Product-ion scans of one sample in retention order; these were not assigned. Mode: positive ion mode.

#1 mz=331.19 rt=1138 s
173.000 24
185.086 24
203.163 31
204.083 20
239.022 30
239.995 28
243.211 41
247.096 22
253.132 26
267.088 46
269.067 32
271.141 145
275.090 23
285.089 174
286.210 46
287.075 47
289.139 28
295.196 109
299.069 33
303.222 51
313.088 999

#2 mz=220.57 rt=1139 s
108.854 104
124.916 50
132.915 63
136.161 63
138.065 63
145.125 46
147.069 103
153.090 56
160.035 73
161.089 125
162.045 77
163.007 59
164.115 124
165.016 54
174.045 127
175.167 325
175.968 137
177.127 166
178.070 216
179.066 213
189.030 79
191.116 131
192.076 338
193.065 225
202.078 862
203.075 999
205.110 90
206.226 238

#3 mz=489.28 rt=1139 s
301.084 22
343.250 32
344.165 25
361.088 66
362.261 31
363.273 26
383.351 20
397.060 32
399.172 28
415.147 34
425.302 70
427.392 26
435.222 67
443.170 131
445.344 50
453.142 299
454.166 34
470.272 116
471.176 999
472.126 46

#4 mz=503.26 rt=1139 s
287.200 37
326.733 26
357.314 55
375.145 180
376.111 36
397.364 26
410.984 26
419.036 26
421.230 33
422.142 25
425.385 31
427.142 54
439.095 134
440.237 65
441.061 47
443.345 74
445.281 55
457.173 88
457.961 25
459.068 50
461.190 45
465.315 36
467.151 317
471.058 95
473.350 34
484.392 78
485.173 999
494.381 28

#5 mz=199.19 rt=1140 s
69.061 58
81.034 88
83.042 74
83.928 74
93.079 100
93.944 134
95.071 85
96.082 88
97.077 148
98.035 77
107.995 186
110.944 105
121.017 73
122.021 139
125.051 91
134.977 57
138.098 60
143.100 223
153.092 168
157.120 336
158.115 59
163.119 78
171.053 518
178.188 81
181.020 999
182.111 157
184.137 139
187.003 63

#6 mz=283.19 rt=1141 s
120.997 25
147.084 25
160.913 29
163.033 27
167.024 41
177.020 22
183.049 23
186.897 36
197.076 39
209.173 35
211.086 33
212.167 23
213.087 25
219.066 32
223.048 130
224.064 42
225.097 53
227.066 72
237.107 185
239.092 66
241.099 51
247.142 131
251.082 92
255.313 91
265.132 999
266.071 39
268.150 40

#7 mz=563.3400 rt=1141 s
310.261 12
375.051 18
387.323 13
405.336 16
417.263 16
419.174 105
420.187 22
435.351 30
459.322 10
460.148 13
489.198 12
498.906 22
499.543 24
500.194 11
503.346 20
516.912 35
518.236 26
519.133 15
519.842 15
520.397 11
526.271 15
527.073 65
527.885 46
533.260 14
544.076 26
545.047 250
545.999 81
563.338 999

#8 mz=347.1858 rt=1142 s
225.067 25
227.211 25
231.140 32
243.220 29
247.061 21
251.078 22
258.907 31
273.151 43
275.134 23
283.221 51
285.277 43
286.239 21
287.134 80
293.291 28
301.110 205
302.096 25
303.206 35
311.156 137
315.301 28
317.179 22
319.146 33
328.107 49
329.163 999

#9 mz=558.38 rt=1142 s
171.014 284
303.199 34
346.826 42
385.259 27
400.479 54
430.335 92
431.364 139
449.186 34
472.344 37
473.404 27
476.190 30
480.372 42
485.294 29
486.103 26
495.149 96
497.236 45
504.992 27
508.120 26
512.291 70
513.058 67
514.210 93
522.287 72
523.098 161
526.129 33
539.202 28
540.146 497
541.060 999
548.964 42

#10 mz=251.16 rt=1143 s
121.135 22
134.995 20
147.107 20
164.948 46
175.135 35
177.077 40
187.183 20
191.038 80
191.990 22
193.062 46
195.195 24
205.129 157
206.128 24
207.160 58
209.133 74
215.133 88
219.035 51
223.045 164
233.053 999
234.118 91
236.193 33

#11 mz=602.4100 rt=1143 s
171.149 199
215.196 40
346.302 67
346.947 44
363.779 32
374.265 47
408.260 66
414.941 29
415.481 33
417.047 35
435.112 32
467.439 42
474.436 68
475.131 179
489.452 31
523.156 30
540.915 42
556.376 59
557.038 40
558.099 78
559.030 80
566.108 82
567.017 102
583.840 271
584.357 361
585.130 999
592.315 53
593.963 29

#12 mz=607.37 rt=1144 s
259.257 22
281.184 17
375.275 26
419.473 22
443.077 22
463.271 311
464.342 52
479.169 36
480.389 15
491.690 18
507.183 12
515.420 13
527.039 20
543.232 21
544.186 32
547.093 16
551.056 11
553.330 17
561.088 23
561.950 16
563.420 61
571.300 32
572.353 11
575.208 14
588.544 24
589.166 251
590.229 49
607.363 999

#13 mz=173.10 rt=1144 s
94.927 591
127.100 24
128.992 153
130.057 20
131.025 164
131.919 186
143.064 207
144.077 25
145.021 999
155.010 255
158.192 63

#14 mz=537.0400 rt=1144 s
297.053 42
361.313 37
371.352 53
373.274 49
394.372 48
407.361 41
409.195 575
410.142 236
417.342 45
423.265 43
449.461 47
455.290 73
457.232 63
473.093 236
483.095 81
490.187 44
491.074 72
492.251 97
493.393 134
499.003 54
500.279 87
501.200 372
505.234 99
515.036 48
518.317 532
519.263 999
520.128 57
527.947 114

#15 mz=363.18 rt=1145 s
125.969 21
179.084 33
221.031 21
235.083 22
243.037 37
260.911 25
280.292 33
281.183 143
283.063 29
288.057 27
289.059 40
291.078 27
299.199 75
303.043 96
307.126 23
309.186 53
317.131 152
318.146 21
319.268 56
321.283 40
327.098 218
331.227 39
335.315 25
344.203 116
345.137 999
346.173 59

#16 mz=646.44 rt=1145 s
268.224 41
302.984 88
337.894 34
455.262 33
461.322 103
475.899 42
479.050 38
518.269 71
519.178 121
540.406 35
549.198 37
566.059 50
582.290 33
583.104 178
588.727 41
592.362 91
593.329 30
600.094 54
601.051 149
602.335 117
603.348 55
604.029 78
610.245 134
610.761 38
611.365 84
613.067 28
628.264 507
629.163 999

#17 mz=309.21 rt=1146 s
152.915 20
180.982 30
207.174 39
209.113 43
221.221 22
235.133 39
239.092 40
245.223 38
249.218 116
251.059 24
263.234 92
265.108 55
266.230 26
267.169 22
273.262 108
277.084 48
279.200 33
281.255 41
291.154 999
292.112 66

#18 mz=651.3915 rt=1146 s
291.267 56
409.192 40
443.152 40
453.264 49
463.246 77
505.113 45
507.275 691
508.909 36
521.314 31
523.285 167
524.255 120
533.270 33
548.388 33
557.003 34
561.134 45
571.611 48
579.034 35
591.457 50
605.183 56
607.191 152
608.176 41
615.102 288
616.319 36
619.158 54
628.643 36
633.133 999
633.871 40
641.791 33

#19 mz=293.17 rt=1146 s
189.073 34
191.210 23
215.148 41
219.173 114
220.160 72
220.976 24
228.973 25
233.035 64
234.059 24
235.061 65
237.114 41
239.075 26
247.133 168
248.103 26
249.111 30
251.081 42
257.033 100
261.084 37
265.248 104
274.100 35
275.083 999
276.059 25

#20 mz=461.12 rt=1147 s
255.207 46
273.227 37
293.107 57
296.832 64
303.228 38
315.272 93
333.210 119
334.101 84
339.751 39
361.092 47
379.120 40
383.242 67
389.279 44
396.237 50
397.221 116
401.239 43
407.253 80
414.203 49
414.763 41
415.314 131
416.240 37
417.266 89
424.152 70
425.080 263
429.216 50
442.308 331
443.141 999
444.068 34

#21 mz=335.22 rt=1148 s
207.061 29
208.089 31
229.085 33
232.975 23
235.130 39
247.293 25
249.047 25
261.055 29
271.280 53
275.113 76
276.998 29
279.044 58
281.228 23
285.233 30
289.085 135
290.216 28
291.033 30
293.086 28
299.104 178
303.201 39
304.999 26
317.164 999
318.132 29

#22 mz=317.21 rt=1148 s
120.950 24
161.021 23
173.097 23
185.140 24
189.216 31
196.999 26
199.213 40
213.168 24
215.201 28
225.263 26
227.087 30
239.251 36
243.078 37
253.162 63
255.264 41
257.222 99
258.141 28
259.129 51
260.952 38
263.026 26
271.175 161
271.890 23
273.125 79
275.210 56
281.201 119
289.087 58
299.058 999
300.119 26

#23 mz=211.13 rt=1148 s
66.929 92
70.982 61
78.964 73
80.916 86
82.876 68
95.056 89
109.016 89
111.020 119
123.070 82
124.992 71
126.027 80
127.094 61
137.093 62
138.834 75
141.133 76
146.997 72
151.134 138
151.965 91
155.080 69
165.165 190
169.089 491
175.069 154
178.997 70
182.228 63
183.071 934
193.009 999
194.150 99
196.152 234

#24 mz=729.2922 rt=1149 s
281.112 304
299.100 154
301.268 107
353.415 41
367.197 412
385.146 326
453.244 658
460.994 45
471.173 679
539.201 679
557.293 661
587.599 50
601.208 216
602.622 40
617.159 40
625.169 952
643.218 999
650.990 54
661.393 64
667.192 48
667.754 68
669.468 55
671.176 156
683.285 63
693.160 259
697.051 91
711.073 814
711.829 57

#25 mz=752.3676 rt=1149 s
277.118 101
283.292 129
327.011 128
345.032 523
431.187 391
448.981 136
480.088 89
498.081 106
516.999 391
534.812 514
573.087 113
585.133 134
590.624 101
603.051 214
610.649 101
613.992 104
620.837 144
634.203 116
643.219 90
644.553 107
652.903 150
680.517 98
707.024 306
716.062 140
716.844 246
733.466 210
734.220 999
735.378 426

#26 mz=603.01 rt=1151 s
257.068 62
294.261 66
311.332 59
313.232 120
375.007 64
384.345 61
384.876 84
439.193 270
456.881 60
469.023 66
474.077 57
475.198 286
484.380 82
515.018 80
531.333 63
539.138 81
541.035 63
543.654 67
549.000 80
556.930 66
558.052 125
558.975 76
565.369 84
566.607 709
567.236 264
584.290 729
585.125 999
586.302 104

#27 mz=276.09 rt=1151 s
147.011 75
161.030 57
162.946 59
180.112 48
184.175 46
186.130 65
202.015 140
204.090 50
215.076 70
216.246 104
217.261 44
219.220 74
220.157 66
229.099 113
230.256 360
231.076 77
232.188 132
233.198 49
235.106 50
240.262 99
241.112 67
243.988 146
246.202 82
248.210 198
257.221 328
258.057 999
259.212 208
260.239 61

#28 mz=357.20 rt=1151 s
191.142 20
211.066 21
234.160 23
239.174 21
243.097 21
257.083 25
269.127 39
279.107 32
283.078 28
293.134 44
295.243 22
296.205 22
297.205 67
299.285 23
310.083 26
311.112 125
312.270 66
313.061 55
314.278 30
321.203 135
322.163 25
325.044 36
329.225 47
338.235 80
339.057 999
339.988 89

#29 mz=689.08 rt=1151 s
433.360 82
434.067 64
435.242 133
481.104 88
482.168 63
505.298 79
543.314 77
560.324 133
561.270 350
562.212 90
568.159 88
585.427 87
602.415 157
624.110 79
625.293 94
627.483 109
630.166 87
635.313 102
641.303 74
643.403 182
644.308 148
645.457 123
652.769 128
653.575 71
670.071 538
671.023 999
671.536 310
679.799 74

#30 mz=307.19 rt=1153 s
155.134 28
173.097 29
179.089 21
203.076 21
207.088 23
221.013 29
229.138 21
233.041 23
234.003 24
243.013 37
244.866 36
247.132 108
247.996 34
249.078 31
251.140 24
253.141 51
261.189 134
263.086 51
271.166 139
279.003 40
288.190 51
289.055 999
290.035 41

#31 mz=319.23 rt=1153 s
135.036 32
156.998 23
159.149 22
163.140 29
168.889 24
173.108 64
181.175 25
183.044 30
197.208 29
217.200 24
223.204 43
225.127 24
233.232 29
237.133 24
241.201 32
245.162 22
255.129 91
257.180 55
259.092 64
261.195 69
265.138 65
273.260 152
275.174 50
277.273 41
283.229 282
291.158 102
301.126 999
302.222 31

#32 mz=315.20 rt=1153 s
163.146 26
184.952 31
186.975 52
189.177 32
201.214 34
213.128 41
217.263 53
224.996 24
227.197 34
229.226 47
232.852 26
241.190 174
243.088 24
251.186 83
253.188 34
255.078 105
257.132 41
259.116 60
261.180 23
266.980 48
269.127 418
271.316 56
273.046 101
279.150 184
287.278 87
297.109 999
300.069 65
301.101 36

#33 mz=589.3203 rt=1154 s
383.381 20
401.264 223
415.320 94
442.799 27
461.191 85
525.330 52
527.209 39
543.205 59
545.189 24
551.211 24
553.214 410
570.603 92
571.184 999
572.199 30

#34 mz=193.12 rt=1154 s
56.936 83
108.976 90
119.062 26
135.047 21
137.002 999
147.091 27
151.065 55
151.973 24
165.104 38
175.048 117

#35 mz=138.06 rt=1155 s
56.077 31
82.020 127
95.931 999
110.039 142
111.029 24
119.928 211
120.903 164

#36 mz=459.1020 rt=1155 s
159.026 40
237.240 50
238.110 47
249.161 47
265.090 77
266.196 51
276.948 280
277.918 83
283.075 170
284.049 108
295.197 105
296.139 39
301.026 62
314.285 36
317.120 59
331.101 38
395.115 75
397.183 107
399.179 53
413.073 104
414.002 80
415.269 161
423.136 196
423.997 104
425.277 45
441.110 999
442.129 486
443.032 130

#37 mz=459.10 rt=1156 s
159.131 60
221.093 54
237.193 103
249.303 48
265.185 100
267.064 43
276.894 476
283.121 282
283.974 52
295.152 156
301.166 120
313.244 101
314.262 42
331.321 56
377.215 26
395.065 84
397.205 84
405.031 33
411.140 29
412.468 38
413.222 123
414.067 66
415.338 30
421.998 26
423.090 400
428.870 26
440.198 316
441.045 999

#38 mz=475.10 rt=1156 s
316.287 20
328.979 27
347.195 54
393.157 29
409.914 21
411.151 63
412.269 24
415.180 25
421.255 38
428.263 33
428.809 29
429.365 68
431.271 36
438.339 61
439.217 150
443.153 28
456.121 260
457.077 999
457.760 50

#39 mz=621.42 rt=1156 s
301.292 19
331.159 25
349.121 21
367.102 18
411.384 18
427.077 16
439.350 24
459.060 16
474.978 18
493.179 54
508.245 16
515.278 17
536.646 17
545.517 19
557.119 38
558.666 19
560.127 20
563.237 20
574.845 67
575.420 42
577.176 26
585.210 94
586.018 34
589.059 19
592.195 16
603.076 409
604.127 43
621.413 999

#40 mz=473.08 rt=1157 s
206.989 50
209.000 88
225.088 72
249.027 136
288.197 43
297.095 119
309.143 77
315.038 409
327.048 134
345.208 75
346.166 59
375.086 40
408.123 51
409.100 84
409.984 52
411.157 67
413.081 91
415.113 46
427.031 377
428.154 85
429.132 106
431.139 43
436.190 44
437.050 201
445.000 128
454.158 358
455.104 999
456.239 60

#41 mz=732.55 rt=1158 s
353.931 70
398.134 81
410.340 67
518.340 106
547.128 100
550.481 77
604.335 338
605.364 151
643.166 68
650.589 117
652.251 89
668.851 185
670.244 65
678.657 179
683.243 94
687.314 109
688.464 133
689.518 108
696.345 407
697.287 515
697.971 126
704.740 124
705.243 87
710.920 76
714.157 999
714.750 262
715.425 122
723.325 215

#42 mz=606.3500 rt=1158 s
284.148 92
310.369 100
359.281 86
383.243 81
401.236 101
402.276 84
425.115 202
436.263 92
460.248 126
463.297 206
469.279 469
479.322 109
490.196 80
506.253 90
515.497 82
535.345 89
543.149 182
544.296 106
545.113 126
553.307 154
560.497 106
561.209 168
563.143 331
570.483 359
571.264 588
587.214 97
588.124 894
589.044 999

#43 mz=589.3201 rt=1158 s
229.794 78
368.375 73
377.282 56
402.215 125
402.984 57
405.316 62
429.203 62
433.458 65
462.236 253
463.312 118
467.068 77
473.323 67
509.328 90
519.288 104
526.047 140
527.018 222
531.322 285
542.142 83
544.222 137
544.944 129
546.365 59
547.361 76
554.199 422
555.082 128
563.227 65
571.312 148
572.074 999
573.143 499

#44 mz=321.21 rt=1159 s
172.937 24
215.178 25
225.173 31
247.112 24
249.233 31
257.106 59
259.177 25
261.240 32
275.214 181
277.284 29
279.185 32
285.104 131
289.179 22
291.236 27
292.347 21
293.166 277
303.131 999
304.124 38

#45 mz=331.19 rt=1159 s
175.031 22
202.924 26
210.957 21
227.108 34
229.152 30
231.055 21
233.095 28
239.082 52
247.032 31
249.199 27
252.319 23
252.953 72
254.861 68
256.966 35
266.902 53
269.065 31
271.098 54
273.209 28
285.129 224
287.168 54
289.045 29
295.133 166
299.190 31
303.041 27
313.092 999
314.163 22

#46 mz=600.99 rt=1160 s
291.804 52
384.442 47
413.079 90
428.012 43
437.009 79
454.297 116
455.013 295
472.283 102
473.223 194
477.152 44
521.536 39
537.087 95
538.261 62
539.146 115
541.179 94
547.118 53
553.128 47
554.144 46
555.179 155
555.797 52
556.551 93
557.226 98
564.319 99
565.315 253
569.248 51
570.112 43
582.168 453
583.000 999

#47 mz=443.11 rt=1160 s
213.213 31
222.122 28
267.210 45
279.051 38
287.071 34
297.164 71
315.136 146
316.270 79
351.103 36
357.056 31
363.125 62
365.114 28
379.223 134
381.340 60
383.173 90
385.222 41
389.230 36
397.184 185
398.257 129
399.324 105
400.176 37
407.246 188
413.131 29
414.280 29
415.267 39
424.174 359
425.155 999
426.068 40

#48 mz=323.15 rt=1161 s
109.027 27
187.177 24
192.226 30
193.160 29
194.987 25
231.202 24
239.148 34
241.023 29
245.119 39
249.165 61
251.064 557
259.033 89
261.180 43
263.151 75
267.154 68
269.149 30
277.169 192
278.296 29
279.225 56
280.229 30
281.224 63
287.157 199
291.184 63
294.205 56
295.117 93
304.249 121
305.116 999
306.171 81

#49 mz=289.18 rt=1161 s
151.015 36
161.053 46
162.171 29
171.178 44
175.005 28
185.217 52
187.178 31
189.135 29
201.162 39
205.230 54
207.093 46
215.019 45
216.957 44
219.217 38
225.029 46
227.148 47
229.197 97
231.099 81
233.197 25
243.091 210
245.101 81
246.099 30
246.998 102
253.140 101
261.184 50
270.238 35
271.111 999
272.080 29

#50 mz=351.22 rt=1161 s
148.832 23
173.088 24
217.195 30
223.174 55
235.035 22
237.136 32
238.916 65
241.172 23
251.101 24
267.098 30
273.079 52
277.147 110
287.124 32
289.139 65
291.083 95
293.218 62
296.964 40
305.255 139
306.146 32
307.151 58
308.879 34
315.128 207
319.024 58
321.091 55
323.096 38
332.313 56
333.116 999
334.035 70

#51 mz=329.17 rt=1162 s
171.034 21
174.981 164
176.928 118
183.154 35
186.928 26
197.109 23
201.016 39
202.246 22
213.153 27
217.267 30
225.168 33
229.169 22
231.061 33
233.130 22
241.197 21
245.194 447
247.295 34
250.901 500
252.939 884
265.206 33
268.993 110
271.196 37
283.186 95
285.118 40
287.040 31
293.190 133
301.186 41
311.111 999

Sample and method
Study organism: Coral reef sea water
Instrument: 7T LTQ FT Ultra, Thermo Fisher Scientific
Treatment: off reef seawater
Material: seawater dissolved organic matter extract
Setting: near-shore hard bottom reef
Method: reverse phase LC, positive ESI, FT-ICR
Project: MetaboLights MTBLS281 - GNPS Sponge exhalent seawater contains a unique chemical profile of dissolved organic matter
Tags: Coral reef sea water
MassIVE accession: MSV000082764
